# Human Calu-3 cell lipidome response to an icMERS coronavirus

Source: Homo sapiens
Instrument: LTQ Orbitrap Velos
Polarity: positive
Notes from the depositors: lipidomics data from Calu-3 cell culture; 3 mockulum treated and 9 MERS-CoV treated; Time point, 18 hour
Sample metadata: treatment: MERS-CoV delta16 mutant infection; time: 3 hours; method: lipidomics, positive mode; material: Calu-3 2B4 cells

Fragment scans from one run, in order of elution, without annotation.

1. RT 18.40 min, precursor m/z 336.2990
113.9282 <68>
166.9658 <82>
318.2068 <74>
318.2421 <100>

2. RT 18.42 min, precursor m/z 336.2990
169.1762 <7>
220.2409 <9>
238.1516 <7>
249.2567 <8>
273.2179 <28>
276.1764 <19>
280.3222 <11>
291.0256 <7>
293.3637 <8>
294.2741 <24>
301.3574 <7>
318.3007 <100>
319.3089 <46>
322.2663 <7>

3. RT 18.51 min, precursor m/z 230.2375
74.0862 <9>
88.0361 <100>
89.0902 <62>
99.9976 <18>
100.9796 <10>
102.0347 <97>
103.0489 <60>
116.1153 <43>
117.0694 <21>
130.1350 <12>
131.1504 <21>
145.1330 <17>
159.1525 <16>
173.1378 <9>

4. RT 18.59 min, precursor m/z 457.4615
228.1649 <63>
229.1664 <100>
230.1490 <64>
372.0725 <3>
397.2616 <2>
415.3104 <3>
439.3546 <7>
440.3717 <2>

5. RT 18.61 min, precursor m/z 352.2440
164.1375 <8>
165.0575 <46>
192.2158 <17>
193.1058 <42>
194.1147 <100>
210.1071 <43>
270.2393 <13>
292.1835 <64>
293.2798 <12>
306.3243 <41>
316.2638 <10>
334.3728 <75>
335.3220 <45>
350.3057 <18>

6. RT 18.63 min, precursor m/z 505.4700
278.2485 <14>
279.1500 <43>
407.0248 <15>
419.2727 <15>
421.1169 <18>
422.1595 <46>
424.4320 <18>
446.2466 <34>
447.2379 <17>
448.3200 <23>
461.3304 <26>
462.1859 <14>
488.3463 <100>
489.3594 <88>

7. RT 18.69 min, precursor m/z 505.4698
261.3015 <6>
278.1658 <44>
312.2844 <6>
363.3087 <14>
364.2513 <73>
420.2722 <6>
445.2867 <24>
446.3060 <15>
447.3795 <13>
464.1085 <9>
469.8203 <7>
487.3903 <78>
488.3338 <100>
489.2019 <12>

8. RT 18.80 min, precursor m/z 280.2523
164.1231 <3>
165.1920 <3>
178.2084 <2>
179.1605 <4>
184.1415 <3>
198.1727 <2>
206.1574 <2>
210.2191 <2>
224.1643 <3>
243.2970 <4>
244.2540 <4>
245.2469 <39>
262.2686 <14>
263.2420 <100>

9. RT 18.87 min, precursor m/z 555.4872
243.2625 <25>
261.2703 <29>
278.2077 <85>
327.3822 <23>
328.1920 <100>
329.2223 <60>
470.4505 <32>
495.2514 <30>
497.1847 <48>
524.7930 <20>
537.4502 <73>
538.4304 <54>
539.3865 <19>
546.8462 <22>

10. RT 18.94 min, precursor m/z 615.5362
140.0669 <4>
363.3303 <2>
364.3742 <3>
460.4748 <7>
461.5215 <9>
475.4692 <17>
476.4815 <30>
477.5780 <3>
501.5141 <6>
502.4995 <68>
503.4915 <100>
504.4803 <6>
597.6669 <2>
598.5478 <5>

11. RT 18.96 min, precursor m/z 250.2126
80.9323 <12>
108.9712 <8>
135.0484 <6>
150.0486 <38>
161.0507 <9>
163.1285 <14>
174.2224 <28>
176.1304 <32>
177.1115 <6>
180.1347 <15>
185.1303 <6>
191.9941 <11>
232.2346 <100>
233.1945 <29>

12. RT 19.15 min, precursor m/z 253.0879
109.1433 <8>
137.0527 <8>
169.0519 <6>
177.0775 <5>
193.0127 <30>
194.9868 <33>
196.1749 <11>
197.1434 <5>
207.1834 <10>
211.0197 <46>
217.1554 <20>
218.1841 <16>
235.1618 <100>
236.1657 <55>

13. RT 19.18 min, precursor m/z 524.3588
184.0211 <100>
184.9902 <30>
186.0031 <22>
339.3253 <5>
439.1328 <2>
464.4692 <3>
504.4117 <3>
506.4092 <89>
507.4475 <5>

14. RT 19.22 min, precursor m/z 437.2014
187.0651 <8>
289.2476 <8>
335.2643 <10>
349.4192 <8>
355.2347 <40>
377.3134 <44>
379.3299 <8>
381.2370 <8>
391.4730 <12>
401.4611 <13>
418.3989 <8>
419.4067 <100>
420.3827 <11>
428.4958 <8>

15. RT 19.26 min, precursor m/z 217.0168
111.0236 <8>
115.0948 <3>
129.0577 <8>
132.9953 <12>
135.0283 <3>
147.1115 <16>
155.0431 <42>
156.9941 <100>
157.8762 <3>
161.0736 <8>
173.0112 <42>
189.1259 <7>
198.1822 <6>
199.0503 <41>

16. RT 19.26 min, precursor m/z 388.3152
111.9218 <21>
118.1055 <10>
123.1560 <9>
133.0862 <14>
300.2322 <24>
328.2362 <11>
388.3183 <100>

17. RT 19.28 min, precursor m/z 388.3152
183.0068 <5>
269.1906 <10>
273.1406 <5>
277.1683 <6>
303.1121 <8>
311.0657 <5>
317.1873 <6>
328.0962 <20>
330.1431 <6>
347.1992 <8>
352.4023 <9>
353.2927 <11>
370.2763 <41>
371.2103 <100>

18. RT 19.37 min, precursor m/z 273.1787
135.0708 <12>
141.1015 <11>
175.1414 <11>
188.9308 <15>
201.0519 <11>
213.1077 <13>
215.0710 <13>
217.1649 <44>
227.1678 <10>
231.1924 <15>
237.2033 <17>
245.2398 <12>
255.2317 <100>
256.1243 <29>

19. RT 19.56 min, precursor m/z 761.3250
183.9459 <100>
185.0184 <12>
340.3992 <7>
354.6979 <9>
511.1737 <11>
519.3760 <8>
533.1197 <7>
676.1263 <22>
701.3246 <20>
703.2747 <19>
718.7607 <7>
724.1235 <7>
742.8875 <14>
743.7365 <51>

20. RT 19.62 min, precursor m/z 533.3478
207.0857 <13>
284.2820 <13>
448.2327 <21>
451.2700 <23>
473.3448 <77>
475.3059 <47>
477.3832 <18>
486.8671 <27>
488.3120 <46>
497.3276 <22>
514.7684 <25>
515.4652 <100>
516.3617 <49>
524.8300 <53>

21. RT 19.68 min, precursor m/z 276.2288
107.0227 <6>
148.9986 <15>
163.1652 <5>
166.1552 <7>
175.1996 <10>
180.1559 <7>
193.9007 <7>
218.0378 <8>
220.1719 <10>
231.2923 <12>
234.1797 <14>
241.1273 <44>
258.1302 <60>
259.1748 <100>

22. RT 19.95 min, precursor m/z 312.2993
152.0974 <5>
185.9529 <5>
252.2445 <4>
253.1455 <7>
256.1006 <5>
263.1116 <7>
267.2696 <8>
268.2362 <4>
270.1860 <5>
276.1984 <12>
281.3398 <4>
284.2453 <100>
294.1883 <45>
295.2010 <14>

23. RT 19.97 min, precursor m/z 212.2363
95.0766 <3>
97.0760 <2>
121.1028 <3>
125.0419 <3>
128.0332 <4>
135.0773 <3>
139.1509 <2>
142.0829 <6>
152.1591 <4>
153.1043 <3>
170.1357 <5>
177.1323 <54>
194.1577 <11>
195.1184 <100>

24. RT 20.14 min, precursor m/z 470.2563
216.9373 <100>
217.8529 <3>
276.2826 <7>
303.0656 <8>
385.2353 <3>
410.1986 <4>
412.3534 <2>
426.1779 <3>
435.4380 <3>
452.2175 <19>
453.3169 <10>

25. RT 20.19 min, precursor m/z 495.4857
128.9531 <14>
219.2094 <10>
237.2221 <8>
240.9426 <6>
241.9441 <33>
242.2473 <100>
242.9444 <18>
254.2480 <26>
267.1625 <19>
283.1159 <8>
285.1714 <5>
379.3105 <5>
383.1400 <6>
439.2004 <14>

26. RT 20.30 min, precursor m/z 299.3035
199.1053 <11>
203.1806 <5>
211.1411 <9>
221.2560 <5>
239.1891 <31>
240.2043 <14>
241.2206 <11>
243.1565 <11>
253.1585 <19>
257.1434 <14>
263.2169 <22>
264.2365 <14>
281.2013 <100>
282.2545 <32>

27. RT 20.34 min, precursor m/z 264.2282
109.0462 <12>
121.0594 <17>
123.0802 <12>
134.9555 <37>
137.0477 <14>
149.0080 <22>
166.1157 <13>
175.0107 <18>
176.0820 <16>
194.2266 <14>
222.1619 <14>
245.1741 <73>
246.2621 <100>
247.2259 <12>

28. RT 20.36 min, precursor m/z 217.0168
109.1003 <5>
115.0171 <7>
129.0320 <7>
147.1342 <12>
155.0616 <48>
157.1020 <93>
158.1299 <8>
173.0480 <79>
175.0984 <14>
176.0531 <15>
189.2213 <6>
194.1770 <6>
199.0783 <100>
200.0495 <4>

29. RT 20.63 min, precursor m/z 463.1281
193.0232 <16>
255.1973 <7>
333.3314 <8>
377.9912 <14>
389.1146 <15>
403.3813 <28>
404.4709 <7>
405.3989 <13>
417.4177 <9>
419.4827 <9>
427.4181 <16>
444.4572 <22>
445.3943 <100>
446.2605 <44>

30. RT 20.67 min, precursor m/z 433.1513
159.0187 <3>
171.0826 <3>
215.1676 <9>
223.0324 <7>
244.9867 <8>
271.2494 <12>
279.1143 <27>
321.0549 <26>
335.1985 <89>
377.1294 <100>
415.4005 <4>
416.4228 <6>

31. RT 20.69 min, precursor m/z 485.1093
133.0013 <77>
146.9975 <8>
168.9893 <15>
187.0053 <6>
242.1732 <74>
243.1793 <100>
244.1464 <19>
333.1955 <12>
335.2609 <6>
351.2357 <28>
440.9715 <6>
466.3095 <13>
467.3428 <32>
468.3562 <11>

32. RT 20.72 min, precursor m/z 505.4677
184.1357 <7>
264.2575 <100>
420.2361 <8>
421.1800 <5>
444.1161 <9>
445.4093 <18>
446.3972 <12>
447.3930 <7>
449.0712 <16>
461.5658 <8>
469.8686 <4>
487.3360 <48>
488.4159 <53>
496.6523 <6>

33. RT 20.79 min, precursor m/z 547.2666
220.9540 <20>
459.4930 <16>
462.0719 <31>
471.4225 <10>
487.3906 <27>
489.2886 <39>
490.5696 <26>
491.2816 <79>
503.5058 <21>
511.3323 <13>
528.5898 <12>
529.4844 <100>
530.3929 <73>
538.1853 <9>

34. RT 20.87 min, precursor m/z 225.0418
67.0049 <3>
105.1368 <4>
124.0251 <3>
151.0807 <4>
155.1985 <3>
165.1280 <14>
167.1815 <5>
179.1342 <11>
182.2113 <6>
183.1653 <10>
184.0973 <4>
189.2283 <4>
207.1566 <100>
209.0191 <49>

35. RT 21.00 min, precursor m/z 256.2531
137.0763 <2>
142.9834 <2>
165.1417 <2>
219.1288 <7>
220.1525 <8>
221.1591 <50>
238.1458 <18>
239.1857 <100>

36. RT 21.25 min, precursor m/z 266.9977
111.1258 <5>
123.0474 <9>
155.1073 <7>
169.0236 <12>
170.0592 <5>
183.1132 <5>
207.1714 <6>
209.1662 <5>
221.2359 <6>
231.1496 <25>
232.2111 <12>
248.2027 <11>
249.2009 <100>
250.1961 <20>

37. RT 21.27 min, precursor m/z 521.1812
242.2848 <31>
263.2822 <10>
280.2243 <100>
326.9770 <9>
389.3576 <8>
461.4918 <21>
462.4988 <10>
463.3899 <27>
476.3620 <9>
485.5495 <9>
502.7663 <27>
503.4682 <57>
504.4671 <24>
512.9147 <10>

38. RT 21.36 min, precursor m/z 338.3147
226.2281 <11>
238.9973 <10>
239.8969 <16>
253.1711 <11>
254.1149 <17>
268.1053 <10>
278.2319 <11>
280.1555 <11>
282.1425 <12>
296.1956 <10>
302.3102 <14>
303.2968 <23>
320.2479 <100>
321.3571 <57>

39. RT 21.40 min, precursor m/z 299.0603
95.0861 <81>
139.1441 <54>
169.2182 <52>
253.1963 <100>
276.1209 <51>

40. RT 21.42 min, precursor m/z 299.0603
171.0829 <12>
197.1698 <10>
199.1234 <25>
211.2150 <9>
239.1458 <22>
243.2072 <9>
253.2633 <23>
257.1907 <14>
263.2799 <12>
264.3116 <10>
267.2817 <20>
281.2251 <100>
282.2747 <22>
283.1228 <36>

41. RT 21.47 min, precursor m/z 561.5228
245.1890 <4>
246.2121 <8>
247.1549 <5>
263.2150 <10>
264.1819 <15>
265.1643 <8>
280.2251 <50>
281.2127 <100>
282.2118 <49>
461.3750 <2>
501.3373 <2>
543.4060 <6>
544.4577 <2>

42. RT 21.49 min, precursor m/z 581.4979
302.1814 <29>
461.3312 <20>
497.1608 <16>
500.2977 <18>
507.3038 <19>
521.4432 <42>
522.3441 <23>
523.3644 <19>
524.2441 <15>
536.8315 <16>
562.7609 <18>
563.3893 <67>
564.3497 <100>
565.3792 <30>

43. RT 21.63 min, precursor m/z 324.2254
226.2280 <14>
254.1937 <14>
264.1345 <35>
265.1402 <25>
266.1204 <21>
267.2141 <11>
268.2649 <23>
278.2864 <13>
279.1999 <10>
282.2116 <33>
288.2708 <17>
296.2335 <14>
306.1596 <100>
307.1481 <51>

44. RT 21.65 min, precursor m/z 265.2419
95.0392 <11>
109.0519 <12>
110.0525 <12>
124.1005 <9>
149.0776 <9>
150.0843 <13>
152.0950 <10>
164.1252 <12>
165.1011 <9>
166.1110 <13>
176.1319 <10>
245.2286 <9>
246.2293 <100>
247.2203 <85>

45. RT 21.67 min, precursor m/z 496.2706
104.0401 <5>
183.9828 <27>
216.9446 <62>
302.2526 <68>
411.0388 <8>
415.3342 <7>
436.3731 <7>
438.3499 <9>
439.3440 <4>
440.3045 <12>
460.4304 <6>
478.3180 <100>
479.3738 <51>
487.7086 <10>

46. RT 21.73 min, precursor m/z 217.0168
105.0776 <5>
115.0278 <3>
119.0184 <41>
131.0366 <5>
133.0365 <100>
147.0361 <88>
155.1361 <14>
157.0800 <16>
161.0757 <48>
173.0356 <12>
175.0988 <32>
176.0865 <2>
189.2081 <4>
199.0468 <15>

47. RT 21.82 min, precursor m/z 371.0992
116.9677 <15>
149.0446 <7>
195.0357 <85>
266.9986 <91>
268.9492 <6>
268.9768 <4>
281.0505 <11>
285.0091 <99>
299.0607 <6>
310.9958 <5>
329.0067 <4>
339.0377 <5>
355.0690 <100>

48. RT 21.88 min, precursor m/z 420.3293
171.0974 <54>
266.3179 <44>
403.2839 <100>

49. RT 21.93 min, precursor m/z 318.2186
95.0616 <2>
99.1241 <2>
102.0470 <2>
125.9428 <2>
164.9198 <2>
217.0777 <2>
296.7908 <2>
300.2927 <2>
318.2142 <100>

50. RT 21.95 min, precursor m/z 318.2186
111.0613 <9>
164.0880 <7>
165.0708 <10>
236.1891 <8>
255.0845 <16>
258.2699 <21>
259.3247 <9>
263.1423 <17>
283.2005 <10>
288.1721 <12>
290.2379 <19>
294.7877 <8>
300.2984 <75>
301.1808 <100>

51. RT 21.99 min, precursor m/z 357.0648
266.9985 <14>
267.9986 <18>
268.9955 <41>
270.9742 <2>
285.0091 <18>
286.0094 <22>
287.0063 <44>
296.2937 <1>
340.0383 <1>
341.0359 <3>
357.0670 <100>

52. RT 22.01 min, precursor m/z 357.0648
266.9927 <23>
268.0492 <26>
268.9810 <100>
271.0886 <7>
273.0707 <3>
285.1333 <8>
286.0218 <4>
287.0930 <20>
296.3640 <7>
321.3383 <3>
329.3983 <3>
338.3144 <5>
339.2958 <20>
340.9909 <13>

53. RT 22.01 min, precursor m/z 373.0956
128.9533 <5>
196.0390 <5>
197.0404 <6>
266.9989 <15>
267.9982 <11>
268.9957 <63>
283.0487 <9>
283.2624 <42>
284.2651 <6>
285.0094 <17>
286.0095 <12>
287.0064 <77>
341.0367 <5>
357.0670 <100>

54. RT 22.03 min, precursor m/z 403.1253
156.8554 <6>
238.9980 <8>
241.1281 <4>
251.0162 <5>
283.2618 <100>
284.2653 <19>
306.2879 <6>
318.2142 <6>
343.1783 <26>
392.2122 <4>
403.1214 <8>

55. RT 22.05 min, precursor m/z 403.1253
185.1675 <12>
193.0551 <11>
200.0417 <9>
211.2442 <45>
240.1924 <12>
269.1844 <25>
288.2334 <14>
296.3030 <9>
305.3348 <9>
346.8719 <43>
365.3275 <16>
366.4028 <56>
367.4087 <47>
385.7188 <100>

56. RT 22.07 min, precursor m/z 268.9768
96.9976 <3>
109.0373 <3>
123.1026 <4>
135.0935 <3>
137.0509 <3>
149.0512 <4>
163.1725 <5>
177.1202 <5>
184.1707 <4>
212.1286 <4>
233.1781 <61>
234.2410 <14>
251.2074 <100>
252.1852 <29>

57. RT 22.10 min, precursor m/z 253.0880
59.0577 <19>
123.0752 <9>
138.1304 <9>
151.0981 <9>
169.0799 <10>
178.1741 <16>
192.9640 <37>
194.9975 <61>
196.1681 <27>
197.1068 <10>
210.9717 <69>
217.2281 <15>
235.1422 <100>
236.2672 <20>

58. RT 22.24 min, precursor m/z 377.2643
88.9562 <14>
133.0110 <15>
177.1202 <13>
195.0135 <84>
251.0015 <18>
271.2339 <18>
317.1143 <16>
318.2401 <100>
321.1613 <23>
333.2477 <19>
341.2995 <12>
359.2478 <87>
360.1497 <20>
361.1678 <19>

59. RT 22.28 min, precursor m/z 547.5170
245.2184 <6>
263.2509 <14>
268.2577 <36>
280.2608 <100>
529.4916 <2>
530.4470 <2>

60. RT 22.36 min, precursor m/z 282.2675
128.0351 <3>
142.0539 <3>
149.0647 <3>
151.0708 <3>
170.0987 <3>
184.1016 <3>
198.1518 <3>
226.1794 <3>
245.2362 <3>
246.2123 <30>
247.1941 <43>
263.2805 <3>
264.2252 <69>
265.2051 <100>

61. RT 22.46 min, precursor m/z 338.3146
111.1313 <8>
212.0968 <20>
223.1155 <10>
226.1534 <10>
237.2522 <9>
238.1775 <11>
254.0652 <25>
278.2058 <14>
280.0481 <14>
292.1139 <9>
296.2039 <21>
303.1873 <18>
320.2025 <100>
321.3188 <55>

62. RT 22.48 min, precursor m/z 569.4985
289.9610 <15>
465.3612 <67>
483.3619 <97>
484.4948 <54>
485.2938 <22>
488.1975 <28>
509.2821 <50>
510.3802 <49>
511.4192 <49>
527.7183 <14>
551.4961 <100>
552.4365 <41>
553.5270 <23>
561.1178 <37>

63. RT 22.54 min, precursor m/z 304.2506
107.8756 <2>
136.0765 <3>
201.1273 <18>
202.1306 <26>
290.7406 <2>
304.2551 <100>

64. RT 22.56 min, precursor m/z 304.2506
135.9936 <14>
149.1031 <3>
177.0917 <4>
187.1005 <2>
189.1027 <5>
201.1031 <21>
202.1325 <12>
203.2288 <8>
245.2493 <3>
248.2308 <2>
259.2839 <3>
269.2028 <23>
286.2496 <14>
287.2381 <100>

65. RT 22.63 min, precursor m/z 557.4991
290.1594 <26>
425.3013 <12>
472.0384 <20>
473.0674 <42>
475.1475 <16>
483.2995 <11>
484.5415 <10>
496.5451 <12>
497.3411 <37>
498.1067 <14>
499.3374 <39>
512.9726 <22>
539.3927 <100>
540.2894 <67>

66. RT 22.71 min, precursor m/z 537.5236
268.2253 <55>
269.2484 <100>
270.2881 <57>
281.0311 <8>
282.0302 <10>
452.1694 <6>
477.3860 <12>
478.7412 <7>
479.3690 <7>
504.1096 <23>
505.2012 <13>
519.4182 <47>
520.2185 <48>
521.2316 <22>

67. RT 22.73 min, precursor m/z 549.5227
264.2492 <21>
268.2323 <25>
269.2847 <24>
270.3085 <18>
280.2299 <35>
281.2601 <92>
282.3018 <58>
444.2948 <29>
462.4049 <19>
465.3135 <19>
489.4157 <39>
491.5374 <18>
531.5139 <100>
532.4665 <47>

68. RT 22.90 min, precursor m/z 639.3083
337.0230 <6>
338.0266 <6>
339.0281 <4>
393.0859 <7>
394.0889 <13>
395.0907 <11>
470.1194 <4>
471.1217 <5>
525.1754 <4>
526.1826 <19>
527.1848 <39>
582.2446 <23>
583.2472 <100>
639.3112 <9>

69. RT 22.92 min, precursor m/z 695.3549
294.1634 <59>
314.1929 <32>
387.4415 <58>
457.4493 <33>
610.4254 <58>
616.6960 <30>
637.4706 <37>
639.5286 <46>
656.9528 <43>
659.0600 <51>
660.8260 <36>
677.8142 <45>
678.5135 <97>
686.9946 <100>

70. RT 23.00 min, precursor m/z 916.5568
393.0857 <6>
525.1788 <22>
581.2420 <100>
637.3044 <32>

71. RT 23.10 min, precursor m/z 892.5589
256.2631 <13>
393.0857 <6>
525.1784 <23>
581.2418 <100>
637.3040 <32>

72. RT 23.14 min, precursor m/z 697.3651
393.0910 <2>
525.1773 <7>
577.5164 <4>
581.2408 <100>
599.4993 <5>
612.3299 <3>
637.3032 <78>
659.2850 <16>
660.2848 <3>

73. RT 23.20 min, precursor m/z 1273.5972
469.1081 <2>
525.2079 <15>
581.2799 <40>
637.3093 <100>
637.9420 <3>

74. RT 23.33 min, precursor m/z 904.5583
268.2625 <3>
337.0231 <3>
393.0861 <7>
525.1785 <23>
581.2415 <100>
637.3036 <29>
844.2700 <2>

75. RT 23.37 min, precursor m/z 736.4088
100.1116 <100>

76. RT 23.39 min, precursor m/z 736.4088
375.7538 <4>
403.0239 <6>
607.6008 <3>
637.5049 <16>
638.5672 <8>
651.2268 <4>
658.4517 <3>
676.3719 <8>
678.8298 <3>
692.1928 <4>
717.7126 <5>
718.7283 <15>
719.4893 <14>
736.4149 <100>

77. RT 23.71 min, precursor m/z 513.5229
128.9532 <10>
132.9471 <3>
157.8129 <4>
254.9964 <3>
256.2631 <58>
257.2664 <100>
258.2694 <53>
290.9285 <4>
479.3831 <3>

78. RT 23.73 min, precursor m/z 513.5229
256.2620 <53>
257.2773 <100>
258.2578 <51>
495.3333 <2>

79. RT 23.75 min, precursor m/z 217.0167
115.0859 <7>
133.0395 <9>
137.0557 <4>
147.1116 <7>
155.0254 <51>
157.0620 <100>
158.0438 <12>
161.1980 <5>
173.0990 <66>
175.1809 <13>
176.0545 <4>
189.1561 <7>
199.0548 <77>
200.1432 <6>

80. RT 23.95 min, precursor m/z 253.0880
59.0524 <21>
138.1758 <8>
151.1027 <6>
169.0698 <9>
174.9898 <8>
192.9817 <47>
194.9670 <53>
196.0866 <22>
197.1061 <7>
207.1813 <7>
211.0016 <65>
217.1354 <10>
235.1632 <100>
236.2164 <19>

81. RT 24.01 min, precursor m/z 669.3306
181.0257 <4>
245.0928 <2>
283.1093 <5>
313.1195 <10>
339.1706 <2>
369.1819 <55>
557.2045 <32>
613.2670 <100>
669.3297 <85>

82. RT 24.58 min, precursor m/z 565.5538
248.2478 <2>
265.2300 <2>
266.2237 <4>
267.2294 <2>
282.2946 <51>
283.2930 <100>
284.2633 <51>

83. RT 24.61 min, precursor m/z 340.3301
95.0846 <8>
128.9531 <67>
160.0051 <7>
172.0071 <11>
186.0220 <13>
200.0375 <7>
234.9186 <15>
267.2676 <100>
280.2988 <23>
298.3093 <34>
301.1411 <5>
312.3252 <60>
322.3033 <7>
324.9845 <10>

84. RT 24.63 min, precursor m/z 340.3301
242.0751 <8>
256.3024 <9>
262.2436 <7>
266.2234 <15>
267.2749 <65>
280.3515 <32>
281.2650 <13>
284.2084 <9>
298.2436 <45>
305.2993 <9>
312.3781 <71>
322.2436 <100>
323.2676 <28>
324.9575 <8>

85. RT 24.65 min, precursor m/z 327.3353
98.9839 <100>
130.1019 <13>
164.9202 <60>
174.9918 <45>
185.8586 <12>
187.9333 <13>
221.2187 <11>
233.8670 <11>
266.9886 <27>
310.3529 <15>

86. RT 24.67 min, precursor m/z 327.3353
174.9275 <11>
221.1943 <11>
243.1550 <9>
250.9724 <100>
253.2479 <8>
267.2142 <26>
281.2160 <9>
282.3291 <9>
285.2236 <14>
291.3018 <9>
292.2637 <7>
299.2893 <8>
309.2156 <76>
310.3158 <28>

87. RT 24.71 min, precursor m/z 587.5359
282.3195 <41>
306.2616 <61>
370.3585 <23>
446.8312 <31>
447.5168 <25>
489.4144 <18>
515.4708 <26>
527.5250 <33>
528.3421 <17>
529.3813 <19>
543.5483 <18>
551.9460 <32>
569.4316 <100>
570.3289 <57>

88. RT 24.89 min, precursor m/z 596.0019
263.2361 <31>
265.1790 <10>
280.2627 <22>
282.2782 <45>
313.2359 <13>
313.7365 <22>
314.2339 <100>
314.7346 <24>
344.1920 <11>
346.1829 <30>
346.2175 <17>
347.2139 <17>
348.2040 <91>
349.2059 <14>

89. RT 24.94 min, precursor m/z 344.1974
106.1042 <11>
218.1903 <29>
245.2776 <30>
246.1487 <13>
259.2000 <16>
263.2730 <46>
274.1935 <20>
280.2844 <100>
283.3246 <24>
286.3311 <12>
287.2716 <12>
326.3318 <54>
327.2857 <32>
340.3418 <12>

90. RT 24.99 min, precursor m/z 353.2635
95.0726 <12>
109.0743 <19>
123.0822 <17>
137.0042 <16>
151.1181 <49>
165.1524 <15>
179.1853 <12>
193.2059 <18>
265.1072 <18>
293.2255 <17>
309.3654 <11>
317.3562 <30>
335.3190 <100>
336.3315 <16>

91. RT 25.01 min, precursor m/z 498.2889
216.9809 <100>
304.3095 <10>
326.2142 <3>
438.3290 <4>
479.4136 <5>
480.3262 <14>
481.4215 <6>
